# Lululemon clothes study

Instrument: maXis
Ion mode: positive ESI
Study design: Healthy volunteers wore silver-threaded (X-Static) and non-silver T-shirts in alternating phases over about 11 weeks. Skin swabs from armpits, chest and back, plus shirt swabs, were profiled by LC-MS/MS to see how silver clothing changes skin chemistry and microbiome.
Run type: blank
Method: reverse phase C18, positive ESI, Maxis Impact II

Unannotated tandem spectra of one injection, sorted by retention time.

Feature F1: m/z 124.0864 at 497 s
Product m/z: 123.0838, 124.0860
Abundance: 14.6, 100.0

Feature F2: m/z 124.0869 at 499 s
Product m/z: 123.0773, 123.0949, 123.9626, 123.9803, 124.0247, 124.0873
Abundance: 17.0, 14.9, 22.7, 27.0, 27.7, 100.0

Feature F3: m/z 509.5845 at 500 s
Product m/z: 128.9497, 140.9110, 231.0891, 256.2802, 270.3098, 284.2900, 288.1409, 383.2610, 397.7782, 446.7081, 477.2574, 482.7374, 493.3311, 494.5305, 505.3282, 507.4389, 509.5796
Abundance: 40.8, 40.8, 42.6, 44.4, 38.9, 40.8, 33.3, 16.7, 37.1, 33.3, 24.1, 35.2, 40.8, 48.2, 50.0, 40.8, 100.0

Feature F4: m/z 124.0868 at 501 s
Product m/z: 122.9753, 123.0703, 123.0933, 124.0377, 124.0870, 124.1109
Abundance: 13.1, 15.8, 22.9, 16.4, 100.0, 19.7

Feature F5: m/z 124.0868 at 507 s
Product m/z: 123.0890, 124.0385, 124.0870
Abundance: 43.3, 31.5, 100.0

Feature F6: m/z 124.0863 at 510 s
Product m/z: 123.0929, 124.0383, 124.0871, 124.1180
Abundance: 9.8, 25.1, 100.0, 11.9

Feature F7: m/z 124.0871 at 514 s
Product m/z: 121.9558, 124.0883
Abundance: 10.6, 100.0

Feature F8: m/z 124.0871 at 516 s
Product m/z: 84.0440, 124.0870
Abundance: 12.4, 100.0

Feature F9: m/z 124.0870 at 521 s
Product m/z: 122.9116, 123.0905, 123.1347, 124.0862
Abundance: 13.4, 13.4, 9.8, 100.0

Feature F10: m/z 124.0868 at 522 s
Product m/z: 107.0628, 124.0871
Abundance: 10.4, 100.0

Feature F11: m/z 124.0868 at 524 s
Product m/z: 123.0928, 123.9627, 124.0366, 124.0870, 124.1268
Abundance: 26.6, 21.8, 19.4, 100.0, 5.6

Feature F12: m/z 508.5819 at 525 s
Product m/z: 106.0352, 133.1123, 190.9084, 258.2834, 270.3036, 300.8262, 313.1778, 364.9969, 372.1886, 449.4742, 481.8153, 489.7951, 492.5492, 508.5788
Abundance: 9.2, 13.8, 11.5, 10.6, 9.2, 9.7, 8.3, 11.1, 10.6, 14.3, 6.0, 24.4, 11.1, 100.0

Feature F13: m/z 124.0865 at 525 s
Product m/z: 123.0576, 123.0942, 124.0382, 124.0871
Abundance: 4.9, 15.4, 7.6, 100.0

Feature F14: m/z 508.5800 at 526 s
Product m/z: 97.8905, 180.9193, 208.8957, 257.3142, 258.2671, 284.8241, 342.7539, 352.7995, 414.7809, 427.7993, 472.6959, 492.5043, 505.8879, 506.5581, 506.5844, 506.8066, 508.5824
Abundance: 3.7, 13.6, 8.6, 12.3, 11.1, 4.9, 10.5, 8.6, 14.2, 7.4, 3.7, 11.1, 6.2, 9.9, 9.9, 13.6, 100.0

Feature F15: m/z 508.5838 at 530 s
Product m/z: 227.1975, 233.1920, 240.8814, 268.3099, 318.7955, 382.9144, 384.7872, 415.7998, 455.1067, 471.3680, 506.4842, 508.5849
Abundance: 20.7, 18.3, 13.4, 16.5, 14.0, 12.2, 14.0, 18.9, 3.7, 15.9, 15.9, 100.0

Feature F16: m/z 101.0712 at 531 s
Product m/z: 100.1356, 101.0540, 101.0698
Abundance: 19.3, 30.7, 100.0

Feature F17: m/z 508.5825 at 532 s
Product m/z: 107.9673, 167.0369, 175.9474, 197.1941, 216.9182, 240.8502, 255.0892, 256.2610, 268.2998, 338.7981, 384.7360, 422.0315, 429.2791, 442.7392, 467.6995, 470.7537, 505.1310, 505.3817, 506.3134, 508.5815
Abundance: 10.6, 13.3, 13.3, 6.6, 6.6, 11.9, 9.3, 4.0, 11.5, 6.6, 8.0, 14.6, 10.6, 9.7, 8.9, 6.2, 12.8, 8.9, 9.7, 100.0

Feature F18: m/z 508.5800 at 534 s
Product m/z: 87.0482, 158.9595, 174.0764, 190.8993, 208.9066, 227.1937, 256.3050, 284.8098, 326.8161, 338.7936, 352.7985, 428.2759, 489.8062, 491.3897, 506.4778, 508.5805
Abundance: 15.2, 9.6, 17.0, 6.5, 7.0, 6.1, 14.8, 8.7, 5.7, 13.9, 7.4, 2.6, 8.3, 12.2, 9.6, 100.0

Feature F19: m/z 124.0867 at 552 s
Product m/z: 119.0782, 124.0872
Abundance: 1.9, 100.0

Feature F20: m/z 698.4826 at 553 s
Product m/z: 102.1021, 115.0801, 115.1102, 173.1549, 174.1581, 175.1333, 231.1839, 232.1979, 233.1749, 233.2282, 243.1738, 248.0707, 270.2245, 291.2150, 369.2634, 680.6590, 687.4967, 688.5048, 696.0068, 696.5123, 696.6229, 698.4882
Abundance: 8.3, 6.5, 14.2, 23.9, 7.3, 9.5, 6.7, 7.3, 9.9, 6.9, 7.5, 6.9, 6.9, 6.7, 7.1, 7.1, 9.5, 8.3, 22.1, 15.0, 7.9, 100.0

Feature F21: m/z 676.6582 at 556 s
Product m/z: 81.0331, 173.1563, 181.0831, 182.0948, 198.8536, 233.0798, 234.0081, 235.2129, 238.2525, 263.2359, 277.2531, 280.2624, 311.3094, 312.2940, 312.3187, 438.4307, 478.7301, 480.6579, 495.2537, 512.2785, 671.4686, 676.6582
Abundance: 21.5, 22.3, 26.4, 24.8, 18.2, 19.0, 24.8, 28.1, 24.8, 19.8, 20.7, 26.4, 24.0, 19.0, 19.0, 24.8, 19.8, 36.4, 19.0, 20.7, 21.5, 100.0

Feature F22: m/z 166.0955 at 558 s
Product m/z: 80.9497, 125.0828, 126.0670, 134.0744, 150.0912
Abundance: 100.0, 63.3, 96.7, 90.0, 83.3

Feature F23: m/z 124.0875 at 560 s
Product m/z: 75.0841, 124.0865
Abundance: 8.8, 100.0

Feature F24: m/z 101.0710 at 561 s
Product m/z: 97.8584, 101.0709
Abundance: 3.7, 100.0

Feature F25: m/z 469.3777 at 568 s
Product m/z: 93.0684, 133.9883, 163.0757, 192.9185, 287.1263, 287.1715, 298.8588, 303.0113, 352.8092, 427.2579, 435.0318, 451.3184, 466.3634, 467.2153, 467.3510, 467.5554, 469.3776
Abundance: 18.2, 12.7, 10.5, 13.8, 6.6, 34.8, 10.5, 5.5, 18.8, 13.8, 15.5, 18.8, 6.6, 15.5, 14.9, 10.5, 100.0

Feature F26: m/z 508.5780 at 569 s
Product m/z: 165.1626, 172.0667, 216.9261, 252.8792, 281.1345, 282.2776, 316.9653, 344.2398, 356.9922, 408.4881, 410.7896, 416.8663, 424.4593, 493.4129, 508.5814
Abundance: 13.9, 15.0, 11.1, 10.6, 8.3, 15.0, 8.9, 10.0, 7.8, 16.7, 8.9, 10.6, 11.1, 11.7, 100.0

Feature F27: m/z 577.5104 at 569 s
Product m/z: 80.9474, 200.8625, 242.9399, 250.9353, 283.2621, 320.2961, 324.2859, 333.3170, 344.8608, 348.2418, 351.0645, 366.8423, 383.2788, 394.1031, 410.9268, 492.5462, 500.2977, 528.3508, 571.5699, 575.3278, 575.3660, 577.5153
Abundance: 15.0, 21.1, 18.8, 19.5, 13.5, 11.3, 16.5, 13.5, 11.3, 12.8, 11.3, 12.0, 15.8, 12.8, 12.0, 10.5, 14.3, 19.5, 12.0, 15.0, 18.8, 100.0

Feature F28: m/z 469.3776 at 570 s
Product m/z: 96.9230, 121.1008, 173.1526, 177.0500, 180.8729, 231.0064, 255.8107, 287.1729, 289.8323, 301.0144, 352.8130, 353.1572, 353.7899, 469.3772
Abundance: 19.1, 15.6, 24.4, 18.3, 20.9, 10.4, 27.0, 23.5, 17.4, 17.4, 18.3, 13.0, 23.5, 100.0

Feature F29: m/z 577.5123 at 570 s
Product m/z: 192.9074, 226.9533, 233.0814, 297.2841, 305.1331, 323.1394, 326.8840, 337.0981, 342.9146, 343.2061, 349.2572, 365.9389, 373.3052, 409.6925, 461.2683, 512.2481, 520.5750, 520.7659, 550.8506, 557.0046, 575.4213, 577.5131
Abundance: 18.6, 16.9, 16.1, 14.4, 23.7, 20.3, 12.7, 16.9, 21.2, 17.8, 26.3, 13.6, 15.3, 13.6, 19.5, 11.9, 12.7, 13.6, 16.1, 16.9, 19.5, 100.0

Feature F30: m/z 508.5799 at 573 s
Product m/z: 101.0920, 270.3022, 460.0546, 469.3768, 470.3911, 470.6569, 471.8068, 491.4245, 492.5447, 502.9161, 508.5771
Abundance: 18.6, 16.0, 7.7, 29.5, 12.2, 10.9, 10.3, 13.5, 16.0, 12.2, 100.0

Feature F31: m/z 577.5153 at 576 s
Product m/z: 139.8440, 227.7852, 240.8927, 241.1401, 302.8660, 339.0903, 341.9825, 365.1168, 412.9926, 501.3455, 505.8368, 506.8227, 515.4672, 575.0729, 575.4238, 577.5176
Abundance: 5.3, 18.4, 11.4, 16.7, 14.0, 21.9, 14.9, 27.2, 19.3, 13.2, 10.5, 14.0, 16.7, 14.9, 13.2, 100.0

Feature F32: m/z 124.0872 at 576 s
Product m/z: 122.8516, 123.0879, 123.9688, 124.0682, 124.0867
Abundance: 5.7, 4.4, 5.9, 15.0, 100.0

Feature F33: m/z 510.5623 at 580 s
Product m/z: 148.9023, 158.9645, 217.9219, 221.1084, 254.2568, 282.2680, 282.3249, 286.3040, 307.1649, 318.1723, 327.1978, 343.2249, 347.0207, 352.7947, 373.1634, 399.0251, 469.3750, 470.4240, 507.5495, 508.4921, 508.5821, 510.5578
Abundance: 17.4, 22.6, 16.5, 15.6, 26.1, 26.1, 23.5, 18.3, 16.5, 14.8, 13.9, 16.5, 17.4, 17.4, 27.0, 16.5, 31.3, 18.3, 20.0, 19.1, 100.0, 74.8

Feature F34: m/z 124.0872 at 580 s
Product m/z: 123.0920, 123.9612, 124.0199, 124.0399, 124.0862
Abundance: 15.7, 10.9, 7.7, 9.7, 100.0

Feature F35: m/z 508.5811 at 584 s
Product m/z: 216.9234, 238.0946, 242.2859, 243.0708, 253.2662, 256.2955, 258.9934, 270.3189, 271.3218, 286.3176, 310.3108, 338.3870, 340.1183, 342.7788, 419.2124, 444.9997, 454.1541, 455.3006, 470.4502, 502.2293, 505.3358, 508.5840
Abundance: 8.0, 10.7, 8.9, 12.4, 7.1, 14.2, 7.1, 10.2, 8.0, 7.1, 10.7, 8.4, 8.0, 11.6, 8.9, 8.0, 2.7, 9.8, 14.2, 9.3, 8.9, 100.0

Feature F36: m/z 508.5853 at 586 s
Product m/z: 87.0371, 101.0982, 142.9415, 249.1472, 254.2846, 257.3008, 272.9283, 285.1327, 288.0016, 310.8409, 311.1745, 311.3185, 315.9987, 340.9709, 344.8356, 465.3629, 469.3668, 489.3041, 492.5340, 493.5555, 503.7926, 508.5809
Abundance: 12.0, 12.6, 16.2, 7.3, 18.8, 14.1, 7.3, 11.5, 9.9, 7.3, 10.5, 9.4, 13.1, 19.4, 7.9, 12.6, 9.9, 12.6, 8.4, 14.7, 7.3, 100.0

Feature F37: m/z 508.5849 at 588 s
Product m/z: 91.9806, 103.9474, 207.0945, 216.9266, 240.2691, 245.8421, 274.8465, 283.1690, 284.2894, 324.0143, 325.2306, 327.2377, 338.1015, 342.8601, 380.9557, 408.1350, 426.9051, 427.3413, 489.7934, 490.5385, 491.0459, 508.5821
Abundance: 19.3, 3.3, 11.6, 11.0, 15.5, 11.6, 15.5, 11.0, 14.4, 9.9, 23.2, 13.3, 14.4, 12.7, 12.7, 13.3, 12.2, 8.3, 10.5, 9.9, 8.8, 100.0

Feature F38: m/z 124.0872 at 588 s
Product m/z: 105.9529, 124.0862
Abundance: 13.9, 100.0

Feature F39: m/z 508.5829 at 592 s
Product m/z: 170.0331, 196.8668, 254.2562, 254.2785, 256.9721, 257.1669, 280.8716, 284.3231, 284.9145, 286.3112, 288.8068, 307.1235, 312.3246, 423.1650, 463.3378, 468.8841, 476.7130, 491.9733, 506.3800, 508.5764
Abundance: 19.7, 22.9, 8.2, 15.6, 23.8, 26.2, 20.5, 26.2, 17.2, 15.6, 12.3, 19.7, 24.6, 17.2, 26.2, 17.2, 4.9, 11.5, 18.0, 100.0

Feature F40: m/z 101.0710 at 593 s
Product m/z: 101.0703
Abundance: 100.0

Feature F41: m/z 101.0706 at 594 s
Product m/z: 101.0702, 101.1083
Abundance: 100.0, 41.8

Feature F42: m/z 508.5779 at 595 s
Product m/z: 151.0952, 216.9268, 218.9184, 254.2817, 258.2796, 270.3160, 283.1525, 283.3167, 292.9131, 326.8707, 338.8272, 342.8604, 351.7899, 371.1625, 444.3410, 492.5302, 505.3410, 506.5908, 508.5815
Abundance: 11.6, 11.0, 15.6, 15.6, 9.8, 16.2, 12.1, 10.4, 13.3, 7.5, 10.4, 13.9, 8.7, 13.3, 15.6, 13.3, 12.7, 19.7, 100.0

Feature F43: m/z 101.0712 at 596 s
Product m/z: 101.0483, 101.0724, 101.0984
Abundance: 26.1, 100.0, 37.7

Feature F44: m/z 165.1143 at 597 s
Product m/z: 83.0595, 165.1149
Abundance: 20.5, 100.0

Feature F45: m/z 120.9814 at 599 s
Product m/z: 84.9605, 85.9595, 100.0163, 100.9605, 102.9692, 104.0311, 111.0203, 111.0371, 116.9758, 117.9598, 120.9788
Abundance: 100.0, 13.3, 18.9, 16.1, 59.4, 9.8, 31.5, 35.0, 18.9, 20.3, 36.4

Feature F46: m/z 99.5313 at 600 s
Product m/z: 78.9961, 79.0175, 82.0140, 87.9279, 88.0084, 88.0225, 88.0418, 91.0247, 96.9845, 97.0117, 97.0288
Abundance: 42.5, 75.0, 33.7, 17.5, 43.8, 100.0, 20.0, 51.3, 30.0, 90.0, 75.0
